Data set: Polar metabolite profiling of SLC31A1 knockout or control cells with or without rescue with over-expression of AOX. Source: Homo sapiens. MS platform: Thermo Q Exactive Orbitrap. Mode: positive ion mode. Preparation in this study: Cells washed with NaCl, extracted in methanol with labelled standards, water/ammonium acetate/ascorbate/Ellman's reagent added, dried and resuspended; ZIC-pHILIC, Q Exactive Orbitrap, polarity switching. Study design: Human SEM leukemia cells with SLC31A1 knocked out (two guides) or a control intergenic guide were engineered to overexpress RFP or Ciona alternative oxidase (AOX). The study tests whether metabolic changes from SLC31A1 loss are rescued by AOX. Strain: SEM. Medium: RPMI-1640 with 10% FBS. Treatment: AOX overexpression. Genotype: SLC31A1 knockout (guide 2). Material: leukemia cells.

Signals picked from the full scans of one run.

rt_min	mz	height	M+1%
13.11	505.081	2.4e4	-
13.13	988.701	4.2e4	-
13.16	338.071	1.4e5	15
13.16	321.044	2.4e4	-
13.16	256.965	2.4e4	-
13.18	343.026	9.5e4	-
13.18	988.819	4.1e4	-
13.18	203.103	4.0e4	-
13.18	411.052	3.5e4	-
13.18	227.212	2.7e4	-
13.21	988.643	4.9e4	-
13.21	127.050	2.5e4	-
13.23	406.097	6.3e4	-
13.26	514.104	2.7e4	-
13.29	526.104	2.4e4	-
13.31	347.071	9.4e4	20
13.31	184.181	8.0e4	-
13.34	194.045	2.1e5	10
13.34	276.071	1.9e5	12
13.34	366.039	1.9e5	12
13.34	258.061	1.1e5	-
13.34	380.129	4.4e4	-
13.34	385.072	4.3e4	-
13.34	382.014	3.9e4	-
13.34	240.051	3.8e4	-
13.34	660.170	3.6e4	-
13.34	687.104	3.2e4	-
13.34	461.054	3.1e4	-
13.34	441.134	2.6e4	-
13.34	222.040	2.4e4	-
13.36	212.056	1.4e5	-
13.36	286.056	1.4e5	-
13.36	339.102	4.1e4	-
13.36	322.056	4.1e4	-
13.36	425.140	4.0e4	-
13.36	176.034	3.8e4	-
13.36	422.035	3.6e4	-
13.36	388.022	3.3e4	-
13.36	166.050	3.0e4	-
13.36	129.018	2.8e4	-
13.36	464.004	2.5e4	-
13.36	401.049	2.3e4	-
13.36	426.050	2.2e4	-
13.39	456.098	8.1e4	-
13.39	654.129	4.1e4	-
13.39	362.029	3.0e4	-
13.39	365.008	2.7e4	-
13.39	344.080	2.5e4	-
13.39	156.029	2.3e4	-
13.41	438.086	2.4e4	-
13.41	230.175	2.3e4	-
13.47	443.043	2.6e4	-
13.47	420.085	2.6e4	-
13.49	481.082	7.4e4	-
13.49	503.064	5.9e4	-
13.52	425.083	3.0e4	-
13.52	391.048	2.6e4	-
13.54	246.181	1.1e5	-
13.54	993.703	3.1e4	-
13.59	147.113	3.4e5	7
13.59	154.124	9.6e4	-
13.59	90.094	3.8e4	-
13.59	84.081	2.9e4	-
13.59	154.130	2.6e4	-
13.62	137.117	3.6e4	-
13.65	146.165	2.5e5	-
13.65	164.930	9.7e4	-
13.65	393.003	7.7e4	-
13.65	221.003	7.4e4	-
13.65	199.091	6.4e4	-
13.65	143.082	4.0e4	-
13.65	191.077	2.9e4	-
13.70	366.065	3.6e5	14
13.70	136.100	4.2e4	-
13.70	386.995	3.6e4	-
13.70	779.421	2.8e4	-
13.70	394.096	2.7e4	-
13.72	371.021	1.7e5	16
13.72	349.039	8.0e4	-
13.72	412.071	5.8e4	-
13.75	432.097	2.6e4	-
13.77	313.019	2.6e4	-
13.77	419.043	2.5e4	-
13.77	212.149	2.3e4	-
13.80	414.087	2.5e4	-
13.80	437.052	2.3e4	-
13.83	212.212	2.5e4	-
13.85	714.805	4.2e4	-
13.85	628.131	2.6e4	-
13.88	401.031	4.8e4	-
13.90	111.092	2.4e5	-
13.90	560.106	6.6e4	28
13.90	396.075	3.4e4	-
13.90	714.554	3.0e4	-
13.93	343.026	8.1e4	-
13.93	281.029	4.3e4	-
13.93	565.062	2.5e4	-
13.96	70.065	9.3e4	-
13.96	321.044	6.6e4	-
13.96	489.087	2.6e4	-
